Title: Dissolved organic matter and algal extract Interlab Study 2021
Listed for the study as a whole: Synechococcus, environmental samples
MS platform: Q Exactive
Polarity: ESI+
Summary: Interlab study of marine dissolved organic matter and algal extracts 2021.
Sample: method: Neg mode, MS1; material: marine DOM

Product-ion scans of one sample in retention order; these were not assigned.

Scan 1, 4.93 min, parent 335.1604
335.159 <100>
303.134 <24>
317.145 <20>
318.134 <19>
271.134 <15>
201.091 <14>
289.146 <13>
229.121 <13>
290.140 <13>
173.097 <12>
258.113 <12>
229.084 <12>
243.099 <11>
185.097 <11>
289.110 <11>
275.094 <11>
143.085 <10>
215.107 <10>

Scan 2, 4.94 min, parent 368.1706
350.162 <100>
189.091 <80>
290.103 <80>
350.121 <72>
351.147 <70>
173.096 <70>
231.102 <68>
336.108 <68>
93.071 <68>
199.112 <67>
337.138 <63>
333.134 <63>
308.150 <62>
201.091 <62>
336.143 <62>
263.091 <61>
147.080 <60>
245.117 <59>

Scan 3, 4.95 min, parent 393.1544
376.138 <100>
375.152 <97>
361.141 <73>
347.152 <60>
329.141 <58>
269.119 <55>
315.128 <51>
333.142 <50>
316.120 <48>
227.108 <47>
255.103 <45>
348.147 <43>
83.050 <43>
135.081 <43>
197.096 <41>
334.131 <41>
95.050 <40>
189.092 <39>

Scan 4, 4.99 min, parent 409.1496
409.146 <100>
377.132 <60>
331.122 <53>
391.144 <50>
345.137 <42>
392.127 <41>
332.115 <38>
363.147 <37>
377.172 <37>
196.134 <36>
243.102 <35>
215.107 <33>
373.129 <33>
349.136 <32>
227.107 <31>
257.118 <31>
151.075 <31>
86.097 <30>

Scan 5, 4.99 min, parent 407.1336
407.129 <100>
389.175 <79>
390.156 <74>
389.130 <65>
375.112 <63>
347.118 <63>
331.126 <62>
375.158 <61>
173.096 <58>
70.066 <52>
361.133 <51>
119.086 <46>
161.097 <46>
283.098 <45>
329.107 <44>
255.104 <43>
183.118 <43>
187.112 <43>

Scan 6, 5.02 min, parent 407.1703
389.174 <100>
390.156 <99>
375.159 <96>
389.129 <86>
329.106 <78>
347.119 <75>
301.109 <69>
361.131 <66>
329.144 <66>
371.121 <64>
343.155 <61>
175.076 <60>
269.118 <60>
225.091 <58>
159.081 <55>
119.086 <55>
227.107 <55>
86.097 <55>

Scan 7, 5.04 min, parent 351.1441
319.129 <100>
277.119 <75>
333.139 <73>
334.129 <69>
287.129 <67>
291.131 <56>
245.116 <55>
305.141 <53>
273.115 <49>
306.135 <49>
320.113 <47>
231.099 <44>
203.107 <44>
274.108 <43>
173.096 <41>
217.123 <40>
332.150 <38>
83.050 <38>

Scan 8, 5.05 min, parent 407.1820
407.180 <100>
375.155 <36>
389.170 <34>
389.127 <26>
390.155 <22>
269.119 <19>
201.091 <18>
343.122 <18>
171.080 <16>
271.096 <16>
159.080 <16>
105.070 <15>
255.102 <15>
301.109 <15>
273.112 <15>
229.123 <15>
69.034 <15>
315.126 <14>

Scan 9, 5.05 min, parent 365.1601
333.144 <100>
347.157 <82>
348.145 <75>
319.119 <61>
347.111 <59>
227.106 <57>
288.125 <54>
319.157 <54>
213.091 <51>
185.096 <51>
301.145 <50>
203.107 <49>
333.105 <48>
259.093 <47>
287.131 <46>
173.097 <46>
305.147 <46>
159.080 <44>

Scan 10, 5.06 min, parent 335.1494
303.133 <100>
317.143 <77>
318.134 <69>
215.106 <63>
164.071 <56>
289.145 <54>
229.121 <54>
201.091 <51>
317.105 <50>
289.113 <47>
271.133 <46>
275.133 <46>
257.116 <43>
229.084 <42>
304.119 <41>
187.075 <40>
187.112 <39>
105.070 <38>

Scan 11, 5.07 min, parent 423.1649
423.164 <100>
405.163 <87>
391.148 <69>
120.081 <42>
406.149 <41>
341.138 <39>
363.152 <36>
327.123 <35>
255.101 <35>
299.131 <34>
345.138 <32>
217.086 <32>
173.097 <32>
359.151 <31>
109.065 <31>
83.050 <31>
225.128 <31>
373.135 <30>

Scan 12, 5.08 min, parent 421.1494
421.155 <100>
86.097 <99>
120.081 <79>
403.137 <77>
375.147 <56>
404.173 <52>
70.066 <47>
403.185 <47>
283.097 <46>
269.117 <46>
133.101 <42>
83.050 <42>
389.131 <41>
93.070 <41>
361.135 <40>
95.050 <40>
225.126 <39>
227.107 <38>

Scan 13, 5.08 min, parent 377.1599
345.144 <100>
359.153 <76>
360.143 <68>
359.120 <67>
83.050 <61>
331.120 <59>
285.114 <53>
70.066 <52>
271.133 <51>
107.086 <49>
317.147 <48>
331.157 <48>
229.122 <46>
135.081 <46>
313.145 <45>
169.101 <43>
157.101 <43>
199.112 <43>

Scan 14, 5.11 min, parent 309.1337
277.118 <100>
292.118 <85>
101.060 <75>
231.099 <73>
250.107 <73>
272.222 <72>
119.086 <71>
264.124 <71>
203.106 <71>
59.050 <68>
161.096 <66>
189.090 <62>
245.116 <62>
175.112 <61>
291.125 <60>
124.076 <60>
232.096 <58>
263.126 <57>

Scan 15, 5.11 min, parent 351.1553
351.152 <100>
334.130 <44>
333.139 <42>
319.128 <40>
306.135 <34>
245.116 <32>
287.129 <31>
231.100 <29>
320.114 <28>
291.130 <26>
173.096 <25>
227.106 <24>
274.108 <24>
334.165 <24>
189.091 <24>
305.142 <23>
241.122 <22>
119.086 <21>

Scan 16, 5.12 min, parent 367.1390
335.122 <100>
349.132 <90>
303.124 <60>
350.121 <59>
215.108 <58>
201.091 <57>
173.097 <54>
261.109 <50>
243.101 <49>
350.157 <47>
335.161 <45>
334.129 <45>
321.135 <44>
307.121 <43>
229.122 <43>
83.050 <42>
348.145 <42>
219.102 <41>

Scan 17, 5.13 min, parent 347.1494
316.191 <100>
301.145 <79>
241.123 <78>
329.144 <76>
330.135 <75>
287.132 <66>
227.106 <64>
283.133 <62>
301.108 <61>
185.096 <60>
315.132 <59>
199.113 <54>
302.141 <52>
109.065 <49>
119.086 <49>
269.119 <49>
197.096 <49>
159.081 <49>

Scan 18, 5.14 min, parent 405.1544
387.149 <100>
109.066 <93>
386.235 <90>
373.137 <87>
341.140 <80>
359.153 <77>
345.140 <77>
253.124 <76>
313.110 <73>
239.108 <71>
93.071 <69>
387.191 <69>
313.147 <69>
255.138 <68>
299.128 <68>
107.086 <68>
199.113 <66>
121.065 <60>

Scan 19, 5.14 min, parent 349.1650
281.150 <100>
303.126 <65>
331.160 <60>
257.119 <55>
316.193 <54>
317.109 <48>
331.119 <48>
157.101 <46>
332.152 <43>
176.144 <43>
171.117 <42>
215.107 <40>
289.113 <40>
201.092 <39>
285.114 <37>
197.097 <36>
159.117 <34>
243.102 <34>

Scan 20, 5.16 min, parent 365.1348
365.133 <100>
333.145 <29>
182.081 <26>
348.145 <25>
291.133 <21>
347.158 <20>
259.107 <19>
301.145 <16>
347.118 <16>
337.138 <15>
241.120 <15>
305.113 <15>
273.120 <15>
305.145 <14>
334.126 <14>
215.107 <14>
287.099 <13>
329.140 <13>

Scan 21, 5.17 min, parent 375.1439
357.139 <100>
329.140 <84>
269.118 <71>
315.127 <67>
119.086 <64>
107.086 <62>
255.102 <60>
70.066 <59>
213.092 <58>
163.076 <55>
241.123 <53>
358.130 <53>
343.126 <53>
109.065 <52>
93.071 <52>
147.081 <51>
121.065 <51>
97.065 <50>

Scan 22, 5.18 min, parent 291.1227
245.114 <100>
185.096 <93>
231.103 <85>
246.112 <85>
274.108 <78>
157.101 <77>
203.106 <75>
143.086 <72>
189.090 <69>
273.117 <69>
171.117 <65>
145.101 <63>
199.112 <63>
217.121 <59>
227.105 <59>
173.096 <58>
159.080 <57>
131.086 <54>

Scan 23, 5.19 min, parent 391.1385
373.126 <100>
374.163 <87>
239.108 <82>
149.024 <80>
359.161 <80>
285.114 <80>
373.177 <78>
345.136 <71>
313.109 <70>
257.120 <67>
227.107 <66>
359.120 <65>
95.050 <64>
105.071 <62>
211.113 <61>
331.123 <61>
83.050 <60>
327.125 <60>

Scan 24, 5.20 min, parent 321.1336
289.154 <100>
289.117 <84>
303.128 <78>
215.106 <75>
275.129 <59>
173.096 <58>
261.117 <57>
201.090 <55>
145.101 <54>
304.119 <51>
257.116 <50>
187.111 <45>
119.086 <44>
290.139 <43>
159.117 <42>
243.103 <41>
229.119 <40>
159.081 <39>

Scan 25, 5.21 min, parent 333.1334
315.097 <100>
227.106 <63>
287.131 <61>
301.118 <61>
315.128 <56>
273.118 <53>
185.096 <47>
157.101 <47>
213.126 <44>
269.119 <44>
199.112 <44>
241.122 <41>
93.071 <40>
255.100 <39>
171.117 <38>
316.156 <38>
245.115 <38>
145.101 <37>

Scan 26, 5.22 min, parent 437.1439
95.050 <100>
419.184 <96>
405.171 <90>
83.050 <86>
437.145 <85>
359.110 <79>
201.091 <74>
419.135 <72>
109.065 <71>
420.169 <70>
69.034 <69>
241.122 <67>
86.097 <66>
227.107 <66>
60.057 <66>
107.086 <64>
299.128 <63>
105.070 <63>

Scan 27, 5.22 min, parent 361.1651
315.123 <100>
343.160 <96>
343.119 <90>
269.118 <86>
109.065 <82>
157.101 <78>
95.086 <74>
173.096 <74>
315.160 <73>
255.139 <72>
301.150 <71>
255.102 <70>
297.148 <65>
301.111 <63>
344.152 <62>
123.081 <62>
119.086 <61>
227.107 <61>

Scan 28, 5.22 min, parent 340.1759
340.181 <100>
294.170 <68>
175.112 <38>
95.086 <38>
203.107 <33>
202.122 <22>
161.096 <20>
119.086 <20>
80.050 <19>
280.155 <19>
322.129 <18>
207.138 <18>
133.101 <17>
74.024 <17>
262.142 <16>
234.149 <15>
262.107 <14>
280.120 <14>

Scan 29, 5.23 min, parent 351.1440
319.128 <100>
333.136 <77>
287.129 <68>
334.129 <62>
305.140 <62>
245.116 <61>
213.091 <59>
291.128 <59>
203.107 <58>
273.114 <57>
227.107 <57>
320.111 <56>
189.091 <48>
306.135 <47>
173.096 <47>
274.108 <47>
259.133 <46>
199.111 <46>

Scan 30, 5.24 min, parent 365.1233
333.144 <100>
291.130 <98>
347.158 <91>
259.106 <87>
347.110 <84>
348.145 <84>
273.118 <82>
305.147 <80>
215.107 <80>
301.144 <77>
287.131 <71>
241.120 <69>
213.091 <68>
319.155 <67>
333.106 <64>
173.096 <64>
287.096 <62>
231.101 <61>

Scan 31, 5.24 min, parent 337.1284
305.113 <100>
231.100 <98>
245.091 <96>
319.160 <91>
203.106 <89>
319.121 <84>
245.119 <78>
173.095 <73>
119.086 <72>
291.126 <72>
320.117 <69>
259.095 <69>
277.112 <67>
305.150 <67>
189.091 <67>
145.101 <67>
273.114 <65>
273.149 <63>

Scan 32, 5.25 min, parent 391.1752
373.127 <100>
373.176 <88>
359.158 <71>
239.107 <71>
149.023 <68>
345.137 <68>
327.124 <67>
119.086 <65>
86.097 <63>
243.102 <63>
225.091 <60>
241.122 <60>
93.070 <60>
299.130 <60>
317.077 <59>
83.050 <56>
285.150 <54>
187.112 <54>

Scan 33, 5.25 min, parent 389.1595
86.097 <100>
109.065 <63>
183.115 <63>
371.153 <61>
215.140 <60>
329.142 <55>
93.071 <54>
213.092 <52>
95.086 <50>
173.096 <49>
107.086 <49>
119.086 <49>
237.127 <46>
283.133 <45>
372.146 <45>
135.081 <45>
343.156 <44>
253.120 <41>

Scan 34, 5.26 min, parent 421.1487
421.152 <100>
120.081 <95>
86.097 <90>
403.136 <86>
357.133 <68>
389.130 <62>
403.184 <61>
269.117 <60>
297.112 <54>
343.120 <54>
83.050 <52>
173.096 <49>
239.107 <49>
175.075 <48>
109.065 <47>
361.134 <46>
95.050 <46>
143.085 <46>

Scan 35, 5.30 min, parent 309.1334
277.118 <100>
292.119 <100>
203.106 <86>
161.096 <79>
59.050 <69>
263.125 <68>
231.098 <66>
189.089 <64>
175.111 <60>
119.086 <60>
175.075 <59>
232.096 <59>
147.081 <59>
278.103 <59>
264.124 <59>
250.107 <58>
291.126 <57>
245.116 <56>

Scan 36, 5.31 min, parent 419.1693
401.168 <100>
95.050 <61>
402.160 <61>
373.166 <57>
83.050 <52>
93.070 <51>
299.129 <51>
109.065 <50>
111.044 <48>
285.114 <47>
269.117 <46>
341.104 <46>
239.107 <42>
201.091 <42>
69.034 <41>
163.075 <41>
355.155 <40>
295.132 <40>

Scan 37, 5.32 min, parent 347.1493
329.141 <100>
301.145 <87>
287.130 <74>
241.123 <66>
227.105 <65>
330.137 <59>
185.096 <58>
99.045 <58>
119.086 <57>
316.116 <56>
283.133 <56>
171.118 <56>
269.118 <55>
157.101 <55>
241.084 <53>
83.050 <50>
213.090 <50>
199.112 <50>

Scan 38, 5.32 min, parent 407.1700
389.164 <100>
375.154 <93>
389.123 <70>
315.125 <66>
283.097 <65>
109.065 <64>
329.104 <64>
213.091 <62>
390.159 <62>
361.130 <61>
269.119 <61>
135.081 <60>
255.102 <59>
301.108 <59>
343.156 <58>
211.112 <57>
125.060 <57>
283.133 <57>

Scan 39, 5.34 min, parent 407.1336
389.168 <100>
375.154 <76>
407.135 <73>
135.080 <66>
390.155 <66>
343.155 <64>
283.133 <59>
269.118 <56>
361.130 <54>
371.150 <53>
120.081 <53>
255.103 <50>
227.107 <48>
107.086 <48>
239.107 <48>
329.140 <47>
111.044 <45>
389.124 <45>

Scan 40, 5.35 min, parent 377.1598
345.143 <100>
359.156 <99>
313.143 <97>
360.144 <91>
331.155 <87>
271.134 <75>
271.098 <72>
299.130 <71>
317.141 <71>
243.101 <69>
215.107 <68>
211.113 <64>
341.139 <64>
239.107 <60>
173.096 <60>
213.091 <60>
159.081 <60>
229.123 <60>

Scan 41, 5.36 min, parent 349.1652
317.113 <100>
243.101 <70>
331.159 <60>
331.122 <57>
215.107 <55>
303.124 <51>
332.150 <50>
229.121 <50>
257.116 <49>
173.095 <48>
183.117 <47>
171.117 <41>
243.139 <41>
285.114 <40>
211.112 <40>
107.086 <39>
285.149 <39>
145.101 <39>

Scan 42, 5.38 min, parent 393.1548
393.161 <100>
375.147 <51>
361.138 <49>
315.125 <40>
347.148 <40>
329.140 <38>
86.097 <33>
376.134 <32>
269.117 <32>
273.114 <29>
333.137 <28>
287.130 <28>
120.081 <27>
227.107 <26>
255.102 <26>
301.145 <26>
135.080 <25>
283.133 <25>

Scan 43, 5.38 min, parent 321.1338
289.117 <100>
215.107 <83>
303.126 <80>
275.129 <79>
173.096 <72>
201.090 <71>
229.121 <66>
261.117 <61>
187.112 <58>
290.139 <58>
304.121 <56>
257.117 <53>
161.096 <53>
159.081 <52>
143.085 <51>
145.102 <50>
303.162 <50>
233.116 <48>

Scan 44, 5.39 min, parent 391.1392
391.144 <100>
373.127 <51>
345.135 <50>
285.114 <45>
374.161 <44>
257.117 <43>
373.178 <43>
239.107 <42>
299.130 <42>
119.086 <38>
149.024 <38>
227.107 <38>
86.097 <37>
114.092 <36>
313.145 <36>
199.112 <35>
93.070 <35>
107.086 <34>

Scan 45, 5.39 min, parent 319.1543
301.117 <100>
287.139 <68>
273.113 <53>
157.101 <52>
213.091 <51>
171.117 <49>
213.128 <48>
185.096 <46>
273.145 <44>
161.108 <42>
199.112 <41>
259.144 <39>
187.112 <38>
241.084 <38>
227.107 <36>
287.102 <36>
302.140 <36>
259.100 <35>

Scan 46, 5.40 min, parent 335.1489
303.133 <100>
317.141 <83>
229.121 <65>
289.144 <65>
271.134 <65>
257.118 <57>
318.134 <57>
157.101 <57>
173.096 <56>
93.070 <54>
215.106 <51>
187.112 <49>
275.131 <48>
203.106 <47>
159.081 <47>
229.086 <47>
159.116 <46>
304.119 <45>

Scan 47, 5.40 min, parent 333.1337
287.129 <100>
315.125 <84>
227.106 <83>
301.117 <82>
273.115 <74>
157.101 <67>
241.122 <63>
245.117 <62>
199.112 <60>
185.096 <59>
213.091 <57>
315.161 <56>
213.127 <54>
105.070 <54>
171.117 <54>
231.101 <54>
145.101 <53>
255.098 <53>

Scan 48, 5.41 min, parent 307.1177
201.091 <100>
173.096 <98>
247.093 <84>
289.111 <80>
187.111 <74>
215.107 <74>
159.081 <68>
145.101 <67>
289.146 <66>
261.114 <62>
290.140 <60>
262.144 <58>
159.117 <56>
276.123 <55>
233.116 <54>
203.107 <53>
201.128 <52>
119.086 <51>

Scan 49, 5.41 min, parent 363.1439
345.141 <100>
120.081 <89>
317.141 <84>
331.127 <81>
345.219 <80>
285.115 <70>
299.130 <68>
303.127 <67>
171.117 <64>
215.107 <62>
157.101 <62>
243.100 <61>
109.065 <58>
105.071 <58>
318.138 <57>
229.122 <56>
345.175 <52>
83.050 <51>

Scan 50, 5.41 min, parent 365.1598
301.144 <100>
333.142 <92>
120.081 <85>
347.152 <79>
185.097 <73>
215.106 <71>
157.101 <71>
287.129 <68>
273.114 <65>
241.122 <65>
187.112 <65>
217.086 <64>
86.097 <63>
259.133 <62>
173.097 <61>
171.117 <58>
347.116 <58>
203.107 <57>

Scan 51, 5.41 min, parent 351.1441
333.136 <100>
319.124 <78>
227.107 <69>
245.117 <65>
287.129 <59>
189.090 <57>
305.140 <56>
320.114 <54>
292.117 <54>
291.126 <54>
173.096 <53>
334.129 <52>
259.133 <51>
217.121 <51>
273.115 <50>
201.090 <49>
231.101 <48>
157.102 <48>

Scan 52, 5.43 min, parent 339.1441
321.136 <100>
308.113 <99>
262.108 <98>
322.130 <93>
275.128 <91>
173.096 <91>
233.116 <88>
280.119 <88>
201.091 <86>
290.103 <85>
119.086 <77>
234.114 <76>
109.065 <75>
307.128 <73>
121.065 <73>
191.106 <71>
147.080 <71>
187.112 <70>

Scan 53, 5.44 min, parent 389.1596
215.140 <100>
86.097 <96>
371.154 <83>
325.144 <64>
315.125 <55>
173.097 <53>
372.146 <52>
111.044 <51>
95.050 <51>
201.092 <50>
357.139 <49>
213.091 <49>
283.134 <48>
241.123 <48>
269.118 <47>
135.081 <47>
105.070 <47>
99.045 <46>

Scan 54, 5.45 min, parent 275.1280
229.122 <100>
215.105 <79>
69.071 <71>
187.112 <68>
257.119 <60>
99.045 <57>
173.096 <55>
258.112 <54>
136.076 <53>
157.101 <48>
201.090 <48>
169.101 <47>
159.117 <46>
187.075 <46>
230.117 <45>
159.080 <43>
116.071 <43>
145.101 <42>

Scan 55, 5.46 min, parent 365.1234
347.153 <100>
365.126 <99>
333.144 <85>
259.096 <84>
120.081 <81>
348.145 <80>
287.129 <78>
273.113 <77>
227.106 <77>
217.085 <77>
213.092 <74>
329.138 <73>
215.106 <72>
319.156 <71>
301.144 <70>
241.124 <67>
306.134 <67>
319.122 <65>

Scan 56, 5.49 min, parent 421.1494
421.150 <100>
403.187 <76>
120.081 <68>
343.120 <64>
403.140 <63>
404.171 <62>
389.131 <59>
283.097 <59>
121.065 <57>
109.065 <57>
269.117 <57>
389.169 <56>
95.050 <54>
83.050 <53>
361.130 <53>
199.112 <51>
86.097 <50>
315.123 <50>

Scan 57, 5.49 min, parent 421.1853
105.070 <100>
95.050 <89>
375.142 <88>
297.113 <87>
343.119 <84>
389.124 <83>
86.097 <82>
403.135 <81>
93.070 <80>
357.131 <80>
123.081 <79>
157.101 <77>
121.065 <77>
269.117 <77>
241.122 <76>
315.124 <74>
389.177 <74>
109.065 <73>

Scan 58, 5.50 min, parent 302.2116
302.211 <100>
287.050 <57>
286.047 <44>
229.182 <11>
288.052 <8>
214.159 <4>
258.052 <3>
197.096 <2>
157.101 <2>
285.040 <2>
259.055 <2>
167.034 <2>
173.096 <2>
285.148 <2>
159.081 <2>
215.106 <2>

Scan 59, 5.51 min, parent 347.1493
329.140 <100>
301.145 <80>
227.107 <65>
241.122 <65>
287.130 <65>
213.091 <57>
213.128 <55>
283.133 <51>
255.138 <48>
109.065 <45>
301.109 <45>
99.045 <44>
163.075 <44>
199.112 <44>
185.096 <43>
95.050 <42>
183.117 <42>
157.101 <41>

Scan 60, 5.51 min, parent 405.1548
405.152 <100>
373.135 <43>
387.143 <41>
359.151 <39>
109.065 <39>
345.139 <36>
239.107 <35>
341.139 <35>
107.086 <34>
253.122 <34>
281.117 <33>
299.129 <33>
285.113 <32>
313.144 <31>
105.070 <30>
225.127 <29>
145.101 <29>
119.086 <28>
